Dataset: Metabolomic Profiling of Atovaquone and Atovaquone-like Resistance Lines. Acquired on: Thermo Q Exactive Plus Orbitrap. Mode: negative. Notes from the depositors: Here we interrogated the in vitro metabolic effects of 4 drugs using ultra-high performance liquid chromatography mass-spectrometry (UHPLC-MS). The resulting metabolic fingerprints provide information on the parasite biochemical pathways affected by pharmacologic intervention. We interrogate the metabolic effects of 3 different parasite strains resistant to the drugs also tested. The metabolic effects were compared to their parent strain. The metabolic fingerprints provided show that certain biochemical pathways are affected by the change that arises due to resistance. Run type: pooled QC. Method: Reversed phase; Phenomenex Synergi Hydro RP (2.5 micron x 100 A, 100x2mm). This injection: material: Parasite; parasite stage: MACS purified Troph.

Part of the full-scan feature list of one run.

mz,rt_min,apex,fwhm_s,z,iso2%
174.085,13.08,1.4e5,11,-,-
310.200,13.08,1.2e5,11,1,-
290.214,13.08,1.0e5,11,-,-
219.087,13.08,9.9e4,11,-,-
246.062,13.09,3.3e5,6,1,-
244.155,13.09,3.2e5,21,-,-
192.096,13.09,3.2e5,8,-,-
408.108,13.09,2.4e5,7,1,-
189.041,13.09,1.9e5,28,-,-
376.043,13.09,1.7e5,7,-,-
259.203,13.09,1.3e5,16,-,-
358.055,13.10,1.3e5,7,-,-
203.093,13.10,1.2e5,26,-,-
259.094,13.10,1.1e5,6,-,-
194.095,13.12,2.0e5,24,-,-
232.119,13.12,1.9e5,31,-,-
391.136,13.12,9.8e4,6,-,-
219.124,13.13,3.0e5,64,1,-
373.173,13.13,2.1e5,7,-,-
127.040,13.13,1.0e5,28,-,-
364.082,13.14,4.7e5,6,1,-
327.038,13.14,2.3e5,21,1,-
201.026,13.14,1.2e5,119,-,-
230.067,13.14,1.1e5,6,-,-
171.066,13.15,6.2e5,12,1,-
274.166,13.15,6.2e5,42,1,-
197.080,13.15,4.5e5,21,1,-
242.213,13.15,4.2e5,14,1,-
299.006,13.15,3.9e5,23,1,-
251.051,13.15,3.6e5,21,1,-
185.043,13.15,3.4e5,25,1,-
175.025,13.15,3.2e5,5,-,-
296.184,13.15,3.1e5,24,-,-
218.006,13.15,2.2e5,60,1,-
349.027,13.15,2.2e5,8,1,-
273.066,13.15,2.1e5,21,-,-
280.132,13.15,1.4e5,17,1,32
228.052,13.15,1.4e5,6,-,-
250.122,13.15,1.3e5,21,-,-
305.023,13.15,1.1e5,19,-,-
